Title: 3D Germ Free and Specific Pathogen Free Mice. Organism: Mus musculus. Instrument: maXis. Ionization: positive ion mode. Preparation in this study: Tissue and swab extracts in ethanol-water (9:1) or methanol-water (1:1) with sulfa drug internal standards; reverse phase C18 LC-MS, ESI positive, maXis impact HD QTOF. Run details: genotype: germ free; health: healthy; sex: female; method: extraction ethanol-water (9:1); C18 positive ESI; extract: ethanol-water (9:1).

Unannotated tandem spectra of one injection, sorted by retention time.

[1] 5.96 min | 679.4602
strong (>30%): 679.461
medium (5-30%): 184.073 354.066 620.194 188.095 350.020 125.021 411.234 578.475 104.113 135.027 483.937 415.996 477.257 352.251 664.144 666.107 638.977

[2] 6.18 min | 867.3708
strong (>30%): 453.167
medium (5-30%): 454.171 455.168 456.164
weak (<5%): 437.192 471.184 101.073 224.950 387.966 453.064

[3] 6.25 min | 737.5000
strong (>30%): 737.503
medium (5-30%): 437.195 234.080 452.270 308.198 366.228 248.151 102.086 327.201 280.113 387.195 318.298 335.141 125.032 112.123 381.207 128.945 262.091

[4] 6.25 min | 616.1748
strong (>30%): 616.176 557.159 614.178 557.192
medium (5-30%): 573.151 555.163 137.004 303.124 397.214 558.212 121.105 466.290 186.952 403.067 203.054 433.790 575.019 205.073

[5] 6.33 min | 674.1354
strong (>30%): 616.174 657.171 617.182
medium (5-30%): 594.163 595.174 521.137 184.069 614.190 618.180 224.130 383.076 119.950 300.196 233.108 474.261 654.898 656.165 330.211

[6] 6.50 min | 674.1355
strong (>30%): 616.175 617.183 521.136
medium (5-30%): 594.161 522.146 634.198 294.141 618.182 656.178 610.696 365.958 312.084 517.326 596.028 603.780 354.130 410.174 415.068

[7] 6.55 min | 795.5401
strong (>30%): 795.537
medium (5-30%): 240.070 271.032 382.174 184.072 616.166 727.030 608.547 761.387 570.257 511.785 563.136 567.247 361.043 771.281 187.112 699.273 714.393

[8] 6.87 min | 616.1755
strong (>30%): 616.176
medium (5-30%): 557.164 614.176 558.168 555.164 184.075
weak (<5%): 559.165 556.164 104.125 104.107 211.106 261.159 465.209 264.931 518.327 493.213 277.140 422.893

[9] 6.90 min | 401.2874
strong (>30%): 401.289
medium (5-30%): 296.295 202.995 184.079 287.002 187.074 245.048 297.300 399.246 101.025 161.027 211.098 228.981 243.120 258.177 235.997 287.083 136.932

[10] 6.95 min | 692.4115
strong (>30%): 184.073
medium (5-30%): 692.414 437.084 124.999 142.949 258.007 242.023 363.183 412.177 490.774 549.482 224.071 186.086 255.107 596.149 207.995 242.283 423.273

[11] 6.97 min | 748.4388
strong (>30%): 184.073
medium (5-30%): 748.438 290.156 241.174 640.350 502.329 315.058 591.398 104.106 184.099 478.230 618.256 526.121 227.083 706.451 411.226 407.185 463.346

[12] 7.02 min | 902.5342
strong (>30%): 184.075
medium (5-30%): 882.525 104.105 183.944 338.286 221.105 556.269 687.866 222.049 397.242 229.149 545.246 870.430 533.139 616.166 650.191 685.121 886.546

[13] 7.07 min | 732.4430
strong (>30%): 184.073
medium (5-30%): 589.399 184.109 419.287 278.983 343.184 358.987 84.007 419.173 663.002 730.422 407.040 268.053 421.170 635.145 339.288 171.075 502.086

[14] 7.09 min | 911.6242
strong (>30%): 911.628
medium (5-30%): 184.074 292.222 602.349 908.675 616.182 233.172 425.329 104.107 265.031 411.230 220.110 315.108 409.088 535.377 849.300 176.133 313.268

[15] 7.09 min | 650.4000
strong (>30%): 184.073
medium (5-30%): 393.255 183.120 240.116 132.148 430.976 189.034 349.224 441.300 580.365 185.075 590.306 243.124 493.235 86.964 509.346 523.266 307.051

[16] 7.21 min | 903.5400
strong (>30%): 184.072
medium (5-30%): 903.541 185.075 117.089 367.313 287.278 580.365 104.105 510.364 175.139 477.187 549.161 862.075 463.205 567.351 800.458 480.339 593.260

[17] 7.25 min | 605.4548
strong (>30%): 184.074
medium (5-30%): 79.066 257.156 496.362 439.202 163.128 290.075 466.264 494.971 123.115 185.079 478.374 190.137 184.120 215.210 67.956 323.272 147.007

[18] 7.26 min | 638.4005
strong (>30%): 184.073 317.206 185.073
medium (5-30%): 343.220 317.268 91.060 327.960 437.654 124.999 317.069 360.216 232.004 383.313 344.319 478.326 325.231 157.121 97.062

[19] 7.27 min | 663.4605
strong (>30%): 343.224 184.073
medium (5-30%): 475.335 344.227 335.280 133.109 183.839 265.251 325.211 661.444 326.222 491.285 426.420 104.107 349.247 187.071 341.304 185.079

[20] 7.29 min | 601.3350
strong (>30%): 341.302 342.306
medium (5-30%): 155.010 343.310 342.389 267.266 272.796 168.108 402.051 185.077 557.287 340.347 184.978 223.854 251.092
weak (<5%): 173.021 304.708 317.071

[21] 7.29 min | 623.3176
strong (>30%): 184.074
medium (5-30%): 341.301 283.017 623.320 443.251 186.081 203.057 93.070 157.047 287.009 152.077 199.094 265.248
weak (<5%): 99.044 128.042 480.332 323.165 125.002

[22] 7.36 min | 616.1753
strong (>30%): 616.174 557.160 184.074 558.167
medium (5-30%): 614.179 555.162 359.288 509.054 279.073 531.547 248.922 375.927 282.280 104.113 211.097 83.047 249.107 349.239

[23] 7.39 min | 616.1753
strong (>30%): 616.176 557.157
medium (5-30%): 184.072 558.163 364.262 234.807 343.195 313.990 556.232 125.012 279.026 324.968 614.187 559.260 381.226 457.226 555.205 313.965

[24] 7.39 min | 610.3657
strong (>30%): 184.073
medium (5-30%): 341.304 186.078 121.103 425.316 136.930 48.012 341.963 81.067 179.145 337.244 201.079 342.318 387.097 454.327 210.137 268.922 349.228

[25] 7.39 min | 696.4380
strong (>30%): 184.073
medium (5-30%): 660.424 86.096 694.425 639.329 661.427 443.190 453.391 117.068 678.171 206.079 289.120 341.300 503.347 631.083 439.342 510.373 240.079

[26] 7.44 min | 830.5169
strong (>30%): 184.074
medium (5-30%): 830.519 487.269 94.101 810.486 190.099 795.514 261.258 828.499 517.159 797.586 80.908 209.081 440.340 388.092 668.382 815.368 307.114

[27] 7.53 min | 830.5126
strong (>30%): 184.073
medium (5-30%): 830.506 828.490 728.376 104.109 185.077 629.446 418.343 171.111 579.743 141.066 182.070 463.320 796.503 157.129 548.360 569.384 727.346

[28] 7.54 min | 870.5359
strong (>30%): 184.074
medium (5-30%): 546.346 566.220 96.925 184.103 292.337 525.301 870.543 105.854 341.314 832.497 625.428 811.417 445.096 595.277 351.162 539.266 540.397

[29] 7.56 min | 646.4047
strong (>30%): 184.073
medium (5-30%): 208.000 185.081 646.398 509.377 463.297 546.345 104.109 171.124 461.294 86.098 122.892 464.327 392.179
weak (<5%): 111.115 351.248 53.024 176.117

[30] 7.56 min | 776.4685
strong (>30%): 184.073
medium (5-30%): 475.292 774.432 170.078 234.296 497.340 120.079 635.425 363.225 578.217 722.208 622.423 135.080 519.381 271.301 499.341 515.361 735.000

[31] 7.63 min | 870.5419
strong (>30%): 184.074
medium (5-30%): 340.296 727.485 86.100 870.536 185.079 711.473 836.541 194.082 295.086 658.393 339.285 854.583 436.951 619.986 159.141 289.168 337.272

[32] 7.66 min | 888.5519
strong (>30%): 184.074 888.558
medium (5-30%): 886.529 609.679 425.189 630.423 155.040 885.525 358.151 884.522 854.536 568.298 183.982 496.360 184.105 341.304 598.316 522.348

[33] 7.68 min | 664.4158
strong (>30%): 184.073
medium (5-30%): 664.417 185.079 602.323 124.999 341.305 449.261 137.060 184.108 140.074 311.315 477.334 526.353 267.285 187.142 80.888 523.356
weak (<5%): 398.165

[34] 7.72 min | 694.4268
strong (>30%): 184.074
medium (5-30%): 185.074 694.423 646.407 439.337 106.010 347.218 267.948 510.378 631.362 582.983 211.118 674.512 678.291 390.091 412.016 506.374 129.038

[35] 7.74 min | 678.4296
strong (>30%): 184.075
medium (5-30%): 107.082 145.842 86.095 127.150 156.034 251.103 163.074 198.018 417.189 535.356 395.323 636.457 141.073 239.116 356.322 584.347 379.257

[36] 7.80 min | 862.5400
strong (>30%): 184.074
medium (5-30%): 184.103 494.967 631.382 155.025 826.497 183.990 785.472 150.134 559.406 87.044 340.256 844.517 846.429 211.115 697.539 707.439 567.346

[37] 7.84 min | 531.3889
strong (>30%): 531.384
medium (5-30%): 207.051 347.229 329.214 321.235 215.093 244.896 109.106 249.110 451.206 106.085 256.869 469.110 140.981 447.317 187.115 221.011 464.802

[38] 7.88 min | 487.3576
strong (>30%): 487.360
medium (5-30%): 93.078 236.015 314.057 371.355 424.353 137.135 171.075 383.150 154.944 99.988 184.093 251.091 268.023 435.187 228.978 453.231 112.060

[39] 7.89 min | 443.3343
strong (>30%): 443.336
medium (5-30%): 184.074 139.031 131.974 162.965 272.845 125.019 140.069 159.079 163.016 224.244 142.093 240.104 245.085 419.169 160.098 399.241 150.132

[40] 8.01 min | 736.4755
strong (>30%): 184.074
medium (5-30%): 185.079 687.435 313.768 688.585 688.460 125.010 345.128 504.373 551.413
weak (<5%): 422.239 280.975 433.294 153.128 658.505 734.572 60.919 333.205

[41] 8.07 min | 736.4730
strong (>30%): 184.073
medium (5-30%): 686.440 185.081 733.460 366.883 321.755 596.164 480.349 270.332 481.356 538.365 146.089 198.113 364.868 734.106 507.369 341.195 451.324

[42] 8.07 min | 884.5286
strong (>30%): 184.073
medium (5-30%): 185.078 884.539 263.103 319.967 186.105 537.397 882.464 97.103 194.055 714.855 577.405 660.366 881.543 628.554 367.027 865.621 868.484

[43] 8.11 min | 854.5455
strong (>30%): 184.073
medium (5-30%): 852.497 185.077 851.524 331.241 281.202 838.538 653.500 416.893 815.493 142.994 150.139 271.202 556.227 792.413 648.424 114.091 197.018

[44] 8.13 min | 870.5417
strong (>30%): 184.074
medium (5-30%): 810.460 868.535 870.554 867.451 104.107 672.400 724.427 837.466 809.447 341.294 233.157 481.178 867.509 852.535 432.041 836.425 850.593

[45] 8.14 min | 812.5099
strong (>30%): 184.072
medium (5-30%): 185.076 810.484 794.485 585.299 671.480 159.206 96.091 207.997 249.192 625.398 809.524 810.596 226.093 247.031 135.022 653.516 61.967

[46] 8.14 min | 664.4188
strong (>30%): 184.073
medium (5-30%): 261.050 311.256 481.352 86.100 205.107 477.161 521.384 116.068 342.312 172.971 481.195 184.176 351.259 421.227 483.173 662.446 367.271

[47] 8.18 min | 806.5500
strong (>30%): 184.074
medium (5-30%): 185.075 806.556 406.411 256.181 372.148 253.155 86.097 772.507 594.375 147.079 487.354 181.098 457.192 543.497 751.416 438.290 497.291

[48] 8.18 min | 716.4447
strong (>30%): 184.073
medium (5-30%): 716.438 185.082 436.764 124.999 509.386 192.946 700.435 573.418 278.927 714.584 98.983 405.293 658.368 68.076 215.140 407.261 579.011

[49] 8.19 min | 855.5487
strong (>30%): 184.073
medium (5-30%): 836.549 837.556 795.473 838.542 804.538 86.097 262.181 185.073 808.995 671.490 184.108 531.254 370.237 855.538 223.114 129.861 299.154

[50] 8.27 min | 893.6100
strong (>30%): 184.073 893.610
medium (5-30%): 890.556 835.454 389.083 537.390 205.042 163.148 890.601 104.110 587.542 775.815 163.110 882.742 118.968 159.133 535.114 259.177

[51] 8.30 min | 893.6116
strong (>30%): 184.073 893.619
medium (5-30%): 890.559 854.535 185.022 463.312 549.949 832.444 461.367 477.396 124.999 686.433 745.493 833.651 235.173 119.085 655.480 707.503

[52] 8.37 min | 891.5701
strong (>30%): 184.074
medium (5-30%): 537.391 887.574 335.164 99.078 854.575 195.134 193.101 874.609 300.097 305.976 81.070 632.562 379.339 412.792 597.068 690.308 831.435

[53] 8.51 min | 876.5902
strong (>30%): 184.072
medium (5-30%): 57.036 874.580 818.473 876.578 819.486 86.099 201.172 873.552 185.082 859.601 171.158 131.049 77.937 353.273 244.097 508.162 605.564

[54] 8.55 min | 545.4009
strong (>30%): 545.401
medium (5-30%): 213.069 383.313 438.840 515.944 197.013 184.066 326.210 435.320 380.284 345.235 472.349 542.367 541.359 528.486 281.296 406.768 333.238

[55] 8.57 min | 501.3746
strong (>30%): 501.375
medium (5-30%): 164.153 343.210 154.059 409.486 331.172 333.239 219.026 298.260 179.121 457.267 124.999 400.330 401.983 283.276 199.094 233.072 358.065

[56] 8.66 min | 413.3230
strong (>30%): 413.321
medium (5-30%): 184.072 103.057 411.307 116.984 201.003 119.083 334.171 95.089 184.139 207.792 194.895 132.102 333.132 379.122 232.207 323.165 373.231

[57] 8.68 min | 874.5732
strong (>30%): 184.073
medium (5-30%): 874.579 519.258 872.552 817.464 617.476 104.112 380.275 385.114 872.425 125.032 796.515 674.233 82.944 493.337 129.070 184.120 86.095

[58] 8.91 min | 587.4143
strong (>30%): 587.412
medium (5-30%): 231.124 441.317 215.172 115.074 85.098 242.305 378.023 279.070 585.381 585.006 478.335 305.006 309.169 378.313 271.160 404.978 475.335

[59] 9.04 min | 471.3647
strong (>30%): 471.364
medium (5-30%): 311.270 469.309 401.366 282.093 242.280 277.266 342.040 223.985 222.147 385.149 171.080 383.267 469.856 181.082 283.116 145.101 210.117

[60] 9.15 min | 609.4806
strong (>30%): 327.225
medium (5-30%): 328.228 323.250 104.105 355.339 301.030 262.861 247.753 523.370 330.239 596.999 529.203 529.417 533.290 187.156 292.171 292.864 339.211
